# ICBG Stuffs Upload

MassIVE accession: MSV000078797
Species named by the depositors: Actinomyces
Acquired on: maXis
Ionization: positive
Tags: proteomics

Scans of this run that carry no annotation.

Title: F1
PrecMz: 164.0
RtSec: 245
Mz: [89.0, 107.0, 117.0, 121.0, 125.0, 135.0, 143.0, 145.0, 157.0, 159.0]
RelativeIntensity: [46, 56, 50, 52, 100, 69, 61, 61, 48, 48]

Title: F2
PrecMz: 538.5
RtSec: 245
Mz: [320.5, 329.5, 358.5, 376.5, 386.5, 395.5, 411.9, 433.9, 435.5, 439.8]
RelativeIntensity: [51, 100, 53, 54, 66, 92, 60, 66, 60, 57]

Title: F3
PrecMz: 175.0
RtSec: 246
Mz: [51.8, 107.0, 125.0, 134.9, 139.0, 152.9, 153.0, 157.0, 173.0, 175.0]
RelativeIntensity: [45, 45, 41, 60, 100, 53, 63, 60, 41, 98]

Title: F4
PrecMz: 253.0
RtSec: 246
Mz: [51.1, 147.9, 198.9, 199.9, 212.9, 216.9, 234.9, 236.0, 236.9, 253.0]
RelativeIntensity: [21, 22, 38, 23, 37, 38, 100, 22, 29, 39]

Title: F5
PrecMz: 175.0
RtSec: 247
Mz: [90.1, 116.0, 116.9, 130.1, 134.0, 134.5, 134.9, 138.8, 157.0, 175.0]
RelativeIntensity: [28, 29, 41, 23, 43, 29, 32, 24, 75, 100]

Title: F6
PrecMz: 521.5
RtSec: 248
Mz: [110.9, 118.0, 187.0, 248.0, 268.9, 289.9, 364.2, 368.5, 445.8, 457.5]
RelativeIntensity: [66, 87, 72, 82, 65, 67, 76, 100, 69, 66]

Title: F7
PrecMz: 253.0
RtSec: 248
Mz: [171.4, 198.9, 200.9, 210.9, 216.9, 224.1, 234.9, 237.0, 248.9, 252.9]
RelativeIntensity: [31, 100, 37, 30, 90, 30, 100, 50, 32, 28]

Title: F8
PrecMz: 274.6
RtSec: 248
Mz: [60.1, 96.9, 107.4, 134.9, 171.0, 198.9, 199.0, 216.9, 234.4, 235.0]
RelativeIntensity: [50, 50, 50, 53, 53, 52, 79, 69, 70, 100]

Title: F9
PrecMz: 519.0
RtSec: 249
Mz: [96.9, 121.7, 204.4, 247.9, 264.9, 268.6, 331.0, 356.1, 361.5, 451.5]
RelativeIntensity: [69, 67, 69, 84, 77, 67, 100, 71, 66, 66]

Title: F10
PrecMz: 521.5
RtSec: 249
Mz: [194.6, 224.6, 248.9, 283.5, 330.5, 348.5, 404.5, 404.9, 408.9, 427.8]
RelativeIntensity: [89, 84, 89, 98, 86, 86, 94, 92, 100, 86]

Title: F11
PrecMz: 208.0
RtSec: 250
Mz: [45.5, 66.1, 102.0, 132.9, 165.1, 168.9, 175.0, 175.0, 177.0, 191.0]
RelativeIntensity: [44, 45, 60, 49, 52, 62, 52, 100, 48, 48]

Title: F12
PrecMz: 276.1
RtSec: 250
Mz: [50.9, 134.9, 153.0, 165.1, 170.1, 191.4, 234.9, 246.1, 246.1, 252.9]
RelativeIntensity: [22, 28, 32, 31, 23, 24, 100, 22, 25, 32]
